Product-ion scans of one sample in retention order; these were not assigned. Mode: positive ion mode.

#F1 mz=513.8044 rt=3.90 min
89.0607, 96
102.0672, 16
133.0860, 100
144.0777, 36
166.0913, 25
177.1114, 85
188.1012, 19
221.1368, 17
233.0744, 24
251.0845, 13
277.0966, 14
283.0844, 17
301.1078, 12
301.1401, 12
302.1926, 15
303.1194, 28
305.1369, 53
306.1429, 17
339.1124, 12
511.2068, 15
511.2578, 19
511.3190, 12

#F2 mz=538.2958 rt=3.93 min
89.0603, 4
133.0855, 6
134.0903, 1
144.0774, 3
166.0899, 2
177.1119, 4
181.0494, 1
188.1039, 1
210.1149, 1
221.1372, 1
267.1536, 1
277.0961, 1
283.0861, 1
301.0956, 1
317.0909, 1
323.1432, 1
337.1039, 3
535.2870, 12
535.7883, 7
536.2911, 3
536.7861, 1
538.2958, 100

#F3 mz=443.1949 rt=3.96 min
185.0503, 2
203.0589, 5
203.1281, 2
215.0234, 2
223.0631, 5
225.1108, 3
233.0772, 17
234.0847, 2
237.1115, 2
241.0738, 29
242.0784, 2
259.0840, 80
260.0876, 8
277.0948, 100
278.0984, 11
279.0951, 2
295.1053, 7
317.0893, 2
440.2709, 2
441.1660, 2
441.2427, 7
443.1960, 11

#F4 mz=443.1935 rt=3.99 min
151.0392, 2
203.0585, 3
215.0615, 3
223.0657, 5
225.1102, 3
229.0725, 3
233.0780, 16
237.1107, 3
241.0740, 24
242.0768, 5
243.0908, 4
245.0629, 2
247.0844, 4
259.0852, 79
260.0899, 8
261.1027, 6
277.0952, 100
278.0991, 11
281.0869, 2
295.1068, 8
441.2102, 8
441.2480, 8

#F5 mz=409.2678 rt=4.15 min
107.0506, 4
125.0956, 3
167.0679, 4
191.1543, 9
219.1480, 48
220.1518, 10
233.1141, 10
237.1590, 100
238.1621, 15
249.1086, 5
251.1247, 74
252.1291, 8
255.1669, 3
265.1382, 5
283.0840, 3
293.1330, 12
294.1392, 4
309.1669, 3
389.1911, 9
390.1942, 3
407.2028, 67
409.2623, 41

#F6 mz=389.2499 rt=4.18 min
97.0645, 1
105.0344, 1
125.0965, 3
171.0986, 1
181.0503, 1
189.1065, 5
215.0834, 1
217.0799, 6
221.1082, 1
227.0584, 1
227.1290, 2
233.0972, 4
235.0936, 4
245.1408, 2
247.0850, 2
251.1250, 2
265.0904, 2
373.1919, 1
387.1827, 2
387.2346, 4
387.2669, 3
389.2503, 100

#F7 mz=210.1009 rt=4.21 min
77.0402, 16
84.9598, 17
95.0505, 10
105.0336, 100
106.0378, 7
115.0093, 11
133.0176, 9
138.9630, 11
149.0602, 41
150.0648, 8
156.9744, 11
157.0511, 6
165.0591, 8
174.9841, 38
176.9790, 7
184.9693, 6
185.0500, 7
185.0842, 9
191.0581, 6
193.0761, 6
201.0768, 6
203.0950, 18

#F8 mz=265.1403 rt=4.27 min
91.0535, 18
95.0878, 39
119.0858, 22
121.1021, 18
133.1027, 19
139.0375, 24
145.0996, 28
147.0328, 24
149.0105, 23
149.0999, 22
178.9998, 23
197.0094, 23
211.0670, 18
215.0202, 20
217.0773, 26
231.0905, 21
237.0428, 18
245.0706, 56
247.0827, 18
249.1462, 100
263.1253, 18
265.1442, 48

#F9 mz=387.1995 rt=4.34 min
97.1022, 67
99.0444, 41
105.0342, 53
107.0864, 38
111.0806, 85
123.0800, 37
125.0941, 100
131.0849, 39
151.1136, 37
157.0856, 40
163.1123, 41
167.1066, 47
199.0957, 39
213.1114, 59
215.0564, 37
217.1446, 37
227.1241, 40
231.1233, 46
245.0689, 56
273.1010, 43
385.1877, 46
385.2211, 89

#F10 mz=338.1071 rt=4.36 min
105.0361, 6
167.0695, 30
168.0698, 5
169.0762, 6
179.0024, 6
213.0786, 5
217.0760, 7
231.0540, 6
235.0795, 5
237.0781, 5
245.0684, 5
247.0844, 5
255.0913, 14
273.1005, 31
274.1103, 5
291.1115, 36
292.1161, 6
294.9167, 16
312.9318, 6
335.1809, 30
336.1851, 100
338.1075, 30

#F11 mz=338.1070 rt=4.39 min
105.0343, 27
167.0686, 17
169.0747, 21
189.0486, 14
197.0115, 30
199.0627, 15
215.0233, 19
217.0714, 26
243.0871, 17
245.0674, 17
255.0908, 50
273.1020, 84
276.9090, 14
287.1178, 13
291.1112, 90
292.1151, 12
294.9167, 23
309.1220, 14
312.9270, 16
335.1779, 35
336.1838, 100
338.1057, 63

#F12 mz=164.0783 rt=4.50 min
77.0393, 20
78.0436, 1
84.9602, 2
95.0492, 27
96.0530, 2
105.0345, 100
106.0376, 13
142.9845, 1

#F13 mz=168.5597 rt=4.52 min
56.9679, 5
77.0390, 24
78.9995, 4
84.9608, 57
95.0494, 32
102.9710, 6
105.0405, 100
106.0355, 6
112.9911, 20
115.0063, 12
120.9808, 6
131.0010, 16
133.0175, 20
149.0105, 7
151.0268, 8

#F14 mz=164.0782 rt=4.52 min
77.0395, 19
78.0437, 2
95.0491, 26
96.0535, 2
105.0350, 100
106.0383, 11
141.0271, 1

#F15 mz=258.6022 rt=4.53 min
77.0400, 5
95.0504, 4
105.0335, 100
106.0378, 8
112.9902, 3
115.0059, 3
131.0026, 4
133.0170, 3
151.0257, 3
160.9910, 16
163.0750, 40
164.0776, 5
179.0018, 30
191.0581, 4
197.0117, 55
198.0143, 6
211.0288, 6
215.0221, 71
216.0247, 9
229.0364, 4
233.0337, 4
234.9472, 3

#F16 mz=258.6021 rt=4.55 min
77.0392, 4
95.0494, 5
105.0335, 100
106.0369, 7
115.0059, 3
133.0177, 4
151.0266, 4
160.9905, 18
163.0753, 28
164.0781, 4
179.0015, 36
191.0565, 3
193.0143, 3
197.0114, 50
198.0171, 6
209.0685, 2
211.0276, 5
215.0218, 71
216.0253, 5
229.0374, 3
233.0318, 4
234.9506, 5

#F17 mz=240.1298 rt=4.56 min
77.0392, 4
95.0493, 6
105.0337, 100
106.0373, 10
163.0750, 25
164.0784, 4

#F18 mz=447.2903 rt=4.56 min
123.0808, 2
125.0954, 3
163.0771, 1
171.1019, 1
179.0003, 4
189.1085, 2
197.0116, 7
215.0228, 8
227.1271, 5
245.1360, 3
247.0824, 1
261.1082, 5
263.0794, 2
295.0826, 2
309.1669, 1
313.0921, 2
335.1808, 6
377.1925, 1
413.2155, 2
445.2240, 2
445.2632, 3
447.2903, 100

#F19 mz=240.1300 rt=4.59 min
77.0395, 4
95.0493, 6
105.0338, 100
106.0373, 11
123.0433, 2
163.0751, 22
164.0781, 3
215.0215, 1

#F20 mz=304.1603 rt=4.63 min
105.0332, 38
160.9902, 21
173.0489, 9
179.0013, 48
189.0439, 8
191.0583, 18
197.0116, 83
209.0696, 13
213.0791, 20
215.0217, 100
216.0240, 8
229.0744, 13
231.0892, 32
243.0889, 11
247.0844, 22
251.0947, 21
253.1103, 8
269.1053, 69
270.1084, 9
271.1193, 11
287.1161, 77
295.0835, 13

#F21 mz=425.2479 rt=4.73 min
95.0502, 5
109.1015, 4
149.0594, 4
163.1128, 4
180.9884, 4
215.0211, 4
229.0742, 7
245.0584, 5
247.0858, 6
259.0871, 6
263.0789, 6
285.1015, 6
325.1624, 4
351.1837, 4
365.1702, 3
369.1954, 6
405.2271, 5
422.2569, 11
422.2913, 4
423.2308, 48
423.3138, 4
425.2484, 100

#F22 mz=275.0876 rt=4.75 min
93.0693, 6
95.0509, 6
95.0852, 7
98.9764, 7
105.0341, 10
105.0668, 7
119.0840, 12
185.0839, 7
198.9286, 11
201.0421, 6
203.0605, 8
215.0209, 9
216.9386, 21
231.0566, 5
234.9500, 100
235.9501, 9
236.9441, 5
237.0962, 6
245.0735, 6
247.1001, 6
252.9597, 30
267.0925, 8

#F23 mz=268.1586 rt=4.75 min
83.0502, 16
95.0855, 24
105.0291, 14
105.0464, 17
107.0873, 15
109.0646, 25
123.0790, 18
145.1009, 16
149.0141, 25
171.0327, 17
178.9958, 15
197.0107, 17
215.0194, 22
215.0561, 24
227.0588, 22
245.0689, 50
247.0817, 15
249.1423, 70
263.0840, 15
266.1422, 17
266.2120, 32
268.1599, 100

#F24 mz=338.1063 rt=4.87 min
95.0518, 23
105.0354, 35
105.0685, 26
179.0025, 34
179.1071, 21
197.0142, 19
215.0210, 26
217.0803, 19
227.0600, 38
245.0707, 47
263.0801, 20
267.0941, 22
273.1378, 23
276.9034, 20
285.0655, 25
285.0991, 28
318.2408, 100
319.2440, 25
335.2176, 22
336.1822, 46
336.2524, 66
338.1047, 94

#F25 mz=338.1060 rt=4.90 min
95.0495, 24
105.0345, 31
107.0869, 24
150.1278, 35
157.1001, 19
161.0902, 23
165.0901, 24
193.1194, 22
197.0094, 19
229.0732, 31
233.0657, 21
245.0719, 19
247.0849, 65
271.1260, 21
287.1158, 19
294.9185, 21
318.2408, 91
319.2446, 32
335.1835, 31
336.1840, 67
336.2516, 94
338.1084, 100

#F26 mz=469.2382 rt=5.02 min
125.0948, 7
211.0950, 10
225.1115, 6
227.1279, 4
233.0766, 13
245.0674, 5
245.1374, 4
247.0855, 8
249.1125, 7
255.0898, 4
261.1087, 31
262.1163, 9
263.0769, 8
267.1190, 14
267.1559, 5
281.1363, 12
333.1742, 4
335.1937, 5
351.1808, 6
466.2429, 12
467.2252, 45
469.2369, 100

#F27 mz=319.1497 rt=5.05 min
79.0567, 6
81.0704, 5
105.0346, 14
119.0838, 6
125.0961, 6
149.0595, 17
151.1116, 6
197.0113, 7
197.1141, 27
203.0591, 5
213.0416, 5
215.0202, 7
215.0571, 6
217.0740, 6
231.0532, 5
233.0728, 5
241.0727, 6
245.0668, 9
269.1087, 5
303.2438, 5
317.1696, 11
319.1492, 100

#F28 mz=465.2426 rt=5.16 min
95.0866, 7
125.0948, 6
149.0590, 11
233.0778, 9
245.0768, 41
247.0876, 7
272.2000, 7
290.2099, 100
291.2137, 27
305.1317, 6
307.2364, 7
355.2577, 8
367.1793, 7
399.1508, 10
417.1564, 7
446.3215, 7
462.2285, 7
462.3162, 15
463.1305, 6
463.1927, 30
463.2545, 44
465.2426, 82

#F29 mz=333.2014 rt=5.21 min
83.0496, 4
83.0889, 5
93.0705, 3
95.0844, 7
97.1020, 14
105.0338, 30
107.0843, 9
109.1005, 4
121.0281, 24
121.0997, 7
125.0960, 24
149.0590, 100
150.0631, 7
153.0900, 5
165.0538, 45
166.0563, 4
171.0988, 6
189.1118, 8
195.0976, 7
215.0213, 4
277.1788, 4
333.2017, 16

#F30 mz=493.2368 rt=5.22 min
125.0940, 4
163.0712, 5
167.0696, 5
227.1258, 9
245.0709, 5
245.1017, 4
245.1342, 8
249.1085, 55
250.1107, 8
263.0794, 8
267.1186, 4
289.0920, 5
301.0944, 5
305.1357, 17
306.1373, 5
465.2500, 4
490.2455, 6
490.2878, 7
490.3312, 9
491.2608, 34
491.2924, 32
493.2377, 100

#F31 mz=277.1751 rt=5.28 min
81.0703, 5
91.0547, 4
93.0697, 5
95.0855, 4
107.0859, 5
109.0641, 3
130.9983, 3
151.1093, 3
189.0429, 4
198.9259, 3
215.0213, 4
216.9392, 6
227.0595, 7
234.9508, 29
235.9456, 4
245.0694, 5
252.9576, 7
257.1012, 4
263.0793, 3
275.1754, 4
275.2766, 3
277.1758, 100

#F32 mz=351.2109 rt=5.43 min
105.0705, 4
107.0845, 5
121.1031, 5
149.0592, 5
163.0742, 4
211.0680, 3
215.0276, 3
215.0573, 4
217.0703, 5
227.0570, 4
229.0734, 4
231.0930, 4
245.0678, 10
245.1073, 4
247.0825, 10
259.0795, 4
263.0789, 5
335.1861, 25
336.1883, 4
349.1642, 14
349.1936, 28
351.2118, 100

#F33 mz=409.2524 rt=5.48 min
125.0952, 1
211.0669, 2
229.0675, 2
231.0511, 3
233.0641, 2
245.0707, 3
263.0821, 2
269.1355, 5
283.1498, 2
335.1881, 3
349.1635, 3
353.1971, 4
367.1779, 4
369.1999, 2
371.2092, 6
383.1709, 1
385.1460, 2
385.1886, 6
389.2148, 2
406.2270, 3
407.2355, 11
409.2528, 100

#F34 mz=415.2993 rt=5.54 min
91.0541, 1
217.0775, 1
227.0584, 1
245.0673, 2
245.1002, 1
247.0817, 2
263.0771, 2
264.0829, 1
335.1862, 2
345.1927, 1
353.2023, 1
354.2015, 1
367.1776, 1
371.2089, 2
372.2085, 1
373.1986, 1
385.1835, 2
389.2202, 1
413.1899, 1
413.2178, 1
413.2834, 11
415.2990, 100

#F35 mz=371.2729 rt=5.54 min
95.0851, 3
107.0850, 2
119.0841, 3
133.1006, 2
147.0418, 4
149.0600, 4
149.0996, 3
149.1311, 3
227.0544, 4
229.0367, 2
229.0777, 3
233.0708, 3
245.0658, 9
263.0751, 6
297.9911, 2
301.1681, 4
335.1901, 3
353.1976, 6
369.1982, 2
369.2558, 15
369.2934, 4
371.2731, 100

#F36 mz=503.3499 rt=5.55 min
109.0995, 1
125.0962, 1
149.0984, 1
153.0894, 1
171.1028, 1
177.1254, 1
233.0757, 1
261.1078, 2
262.1122, 1
263.1599, 1
279.1601, 1
295.1525, 1
301.0862, 1
317.1603, 1
361.1989, 1
417.1639, 1
435.1732, 1
485.3266, 1
501.2061, 1
501.2801, 6
501.3321, 9
503.3509, 100

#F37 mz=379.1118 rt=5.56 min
95.0516, 4
95.0855, 4
105.0335, 11
107.0844, 4
125.0930, 4
149.0583, 17
161.0964, 4
165.0892, 5
208.1284, 4
215.1235, 8
217.0768, 5
227.0580, 5
229.0852, 6
245.0686, 6
247.0855, 5
261.0628, 3
263.0807, 4
269.0990, 4
353.1938, 5
365.1682, 3
377.2259, 25
379.1117, 100

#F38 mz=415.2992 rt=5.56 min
109.0999, 2
119.0841, 2
125.0966, 2
203.0595, 1
217.0772, 2
227.0568, 2
233.0712, 2
245.0687, 2
247.0858, 3
259.1190, 1
263.0768, 2
335.1845, 3
336.1922, 1
353.1999, 5
354.1980, 2
367.1718, 2
371.2047, 3
389.2186, 3
413.1848, 1
413.2263, 2
413.2838, 13
415.2989, 100

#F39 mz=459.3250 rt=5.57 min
93.0691, 1
125.0951, 1
149.0579, 1
151.1092, 1
227.1262, 1
231.0541, 1
233.0714, 1
245.0673, 1
245.1396, 1
259.0836, 1
261.1080, 1
263.0768, 1
285.0995, 1
301.0960, 1
369.1923, 1
370.1936, 1
389.2192, 1
399.1467, 1
417.1577, 1
457.2581, 3
457.3082, 11
459.3249, 100

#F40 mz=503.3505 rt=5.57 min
109.1022, 1
125.0935, 1
245.0687, 2
247.0804, 1
261.1068, 2
262.1107, 1
263.0781, 2
263.1576, 1
267.1564, 1
301.0913, 1
371.2074, 1
381.1361, 1
389.1853, 1
399.1447, 4
417.1550, 2
418.1651, 1
435.1667, 2
485.3541, 1
500.2887, 1
501.2806, 5
501.3346, 9
503.3501, 100

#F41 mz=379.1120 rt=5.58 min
81.0710, 4
91.0545, 3
93.0688, 3
105.0328, 5
105.0705, 2
107.0840, 3
133.1008, 3
147.1173, 3
149.0600, 5
159.1163, 2
165.0914, 2
193.1232, 3
207.1320, 2
215.1318, 3
233.0737, 4
235.0813, 3
245.0693, 3
247.0869, 3
265.0867, 2
377.1932, 5
377.2280, 15
379.1122, 100

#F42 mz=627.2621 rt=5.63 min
125.0956, 13
133.0855, 18
213.1081, 24
227.1248, 51
245.0696, 19
263.0807, 21
301.0940, 14
337.1010, 21
371.2140, 11
437.2095, 14
439.1598, 54
440.1670, 13
453.1793, 28
457.1718, 44
458.1736, 16
471.1859, 14
624.0283, 99
624.3009, 100
625.0318, 12
625.3079, 65
625.3470, 41
627.2643, 92

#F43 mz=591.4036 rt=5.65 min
125.0956, 2
133.1009, 1
139.0738, 1
171.0995, 2
189.1102, 2
191.1052, 1
213.1080, 1
227.1251, 3
233.0739, 2
245.1353, 3
277.1752, 1
279.1916, 2
337.1015, 4
351.2111, 1
369.1888, 2
377.1900, 1
379.1124, 3
401.2197, 1
588.3685, 2
589.3082, 4
589.3867, 12
591.4026, 100

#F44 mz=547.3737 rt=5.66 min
95.0841, 1
107.0864, 1
125.0957, 1
149.0959, 1
151.0746, 1
163.0742, 1
191.1046, 1
193.1175, 1
207.1001, 1
227.1257, 1
233.0756, 2
245.1319, 1
261.1085, 1
333.2023, 1
335.1778, 1
335.2176, 1
337.1013, 14
338.1069, 2
339.1107, 1
544.3389, 1
545.3504, 18
547.3752, 100

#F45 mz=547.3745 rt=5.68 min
125.0946, 1
135.1142, 1
143.1055, 1
151.1112, 1
233.0761, 3
261.1052, 1
293.2104, 1
307.1848, 1
333.1678, 1
335.1824, 1
335.2230, 1
337.1013, 15
338.1056, 4
349.1900, 1
351.2103, 1
357.2028, 1
391.1667, 1
431.2666, 1
487.2566, 1
544.3132, 1
545.3558, 24
547.3746, 100

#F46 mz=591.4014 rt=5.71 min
125.0945, 3
171.0990, 2
189.1076, 4
227.1263, 7
245.1368, 3
263.0811, 2
277.1760, 3
279.1523, 1
291.1911, 1
335.2136, 1
337.1009, 7
338.1062, 1
349.1956, 1
353.1896, 2
369.2219, 2
387.2353, 2
415.2281, 2
557.3258, 2
588.3211, 1
589.3201, 6
589.3857, 23
591.4018, 100

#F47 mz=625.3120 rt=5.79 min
189.1097, 1
211.0923, 4
227.1247, 3
331.9503, 1
393.9659, 2
413.9720, 2
415.2288, 1
415.9697, 1
437.2102, 15
438.2130, 4
455.9808, 2
457.9793, 1
475.9877, 3
477.9839, 5
539.9998, 11
540.9981, 2
558.0109, 4
622.0228, 100
623.0251, 24
625.3127, 58

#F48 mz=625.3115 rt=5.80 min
125.0957, 1
189.1111, 1
211.0917, 5
227.1260, 3
289.9399, 1
331.9512, 2
351.9558, 1
393.9670, 3
413.9728, 2
415.2253, 1
415.9674, 2
437.2096, 14
438.2151, 4
455.9835, 2
475.9877, 3
477.9833, 5
539.9996, 12
541.0013, 2
558.0108, 4
622.0226, 100
623.0258, 23
625.3130, 46

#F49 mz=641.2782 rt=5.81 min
227.1261, 58
228.1290, 10
245.0669, 15
263.0788, 27
277.1399, 5
301.0950, 10
324.1369, 8
331.1849, 5
335.2150, 14
337.0997, 22
337.2312, 7
338.1071, 5
381.1267, 4
415.1598, 15
453.1746, 84
454.1792, 19
457.1711, 5
471.1843, 36
472.1910, 12
638.3693, 5
639.3356, 11
641.2793, 100

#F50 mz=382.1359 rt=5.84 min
95.0853, 8
107.0861, 8
176.9950, 5
199.0610, 5
213.0347, 100
214.0378, 14
243.0914, 5
245.0681, 13
247.0811, 6
259.0877, 6
261.0914, 5
271.1259, 6
293.2101, 6
335.1435, 22
337.1645, 7
353.2096, 5
355.1765, 18
369.1933, 5
371.2133, 6
379.2786, 9
380.2376, 5
382.1328, 36

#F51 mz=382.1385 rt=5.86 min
81.0728, 12
119.0865, 8
121.0277, 8
133.0984, 8
163.0709, 11
213.0353, 100
227.0581, 8
229.0708, 8
243.0949, 12
247.0783, 8
259.0790, 15
288.1957, 11
317.1581, 8
335.1447, 22
337.1238, 9
337.1664, 13
353.1909, 9
355.1767, 26
359.2062, 8
369.1931, 10
379.2415, 9
380.2383, 9

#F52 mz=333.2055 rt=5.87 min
95.0842, 12
105.0332, 43
105.0693, 14
109.1014, 18
133.1008, 13
149.0585, 100
150.0619, 27
199.0649, 13
215.0234, 14
217.0733, 20
229.0739, 24
231.0917, 15
241.0716, 11
245.1023, 10
247.0834, 34
255.0866, 13
259.0830, 10
287.1118, 15
301.0938, 10
331.1485, 16
331.1865, 32
333.2018, 73

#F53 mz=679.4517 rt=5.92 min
335.2144, 4
337.1009, 38
338.1034, 7
339.1061, 2
363.1164, 4
363.2100, 2
365.1319, 50
365.1897, 7
365.2264, 7
366.1357, 11
366.1897, 1
367.1362, 2
367.2036, 6
367.2402, 2
369.1903, 2
369.2585, 1
371.2042, 1
491.2183, 1
676.4279, 2
677.3701, 3
677.4354, 11
679.4519, 100

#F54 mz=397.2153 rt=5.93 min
84.9599, 4
105.0329, 38
106.0365, 4
149.0578, 93
150.0616, 11
160.9899, 16
179.0000, 46
197.0101, 62
198.0147, 4
215.0200, 100
216.0237, 6
233.0320, 5
267.0505, 23
269.0293, 4
285.0609, 30
287.1111, 4
295.0468, 7
337.1022, 5
353.1954, 4
371.0766, 15
371.2074, 4
389.0873, 8

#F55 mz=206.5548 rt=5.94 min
56.9677, 3
77.0387, 13
95.0478, 21
105.0334, 100
106.0368, 4
117.0004, 5
147.9824, 2
160.9891, 32
161.9916, 3
165.9923, 2
179.0000, 62
180.0019, 5
184.0045, 4
197.0095, 89
198.0150, 8
199.0445, 3
201.0025, 2
202.0151, 3

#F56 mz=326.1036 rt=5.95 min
77.0381, 3
95.0482, 4
105.0329, 81
106.0366, 6
149.0581, 100
150.0616, 9
163.0213, 2
173.0175, 1
181.0324, 6
182.0331, 2
189.0376, 1
199.0432, 14
200.0436, 3
207.0489, 5
225.0576, 8
226.0586, 2
251.0752, 1
269.0826, 2
303.0677, 4
304.0694, 1
311.0712, 1

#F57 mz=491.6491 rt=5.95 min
105.0328, 43
106.0362, 4
149.0582, 66
150.0616, 7
160.9894, 3
178.9996, 6
197.0100, 8
215.0202, 10
249.0404, 2
267.0506, 8
273.0740, 3
285.0609, 8
334.0924, 100
335.0954, 14
336.0901, 2
345.0601, 4
371.0757, 15
372.0791, 3
389.0858, 9
475.1007, 36
476.1038, 10
477.1059, 2

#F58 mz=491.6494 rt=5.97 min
105.0328, 46
106.0360, 4
149.0581, 69
150.0614, 7
160.9894, 3
178.9996, 6
197.0099, 9
215.0199, 10
249.0401, 3
267.0508, 9
273.0741, 3
285.0606, 9
334.0925, 100
335.0952, 14
336.0893, 2
345.0603, 4
371.0759, 15
372.0787, 3
389.0856, 9
475.1006, 37
476.1036, 10
477.1056, 2

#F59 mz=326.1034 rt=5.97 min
77.0393, 3
95.0487, 3
105.0329, 81
106.0370, 7
109.0992, 1
149.0581, 100
150.0608, 8
163.0215, 2
181.0315, 6
182.0350, 2
199.0423, 14
200.0446, 3
201.0411, 2
207.0494, 3
225.0574, 9
226.0595, 2
227.0560, 1
251.0730, 2
269.0833, 2
285.0567, 1
303.0688, 5
311.0735, 1

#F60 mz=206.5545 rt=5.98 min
77.0389, 15
95.0486, 16
105.0339, 100
106.0369, 8
116.9997, 10
160.9901, 19
161.9902, 3
178.9991, 53
179.9994, 3
197.0099, 92
198.0144, 6
199.0355, 3
201.0021, 3
202.0139, 3

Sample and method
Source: Homo sapiens
MS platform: impact
Clinical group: healthy
Extract: methanol-water (1:1)
Material: feces
Method: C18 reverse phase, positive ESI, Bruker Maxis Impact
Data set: SEED Grants - - Fecal
Tags: GNPS, SEED Grants, Metabolomics, Fecal
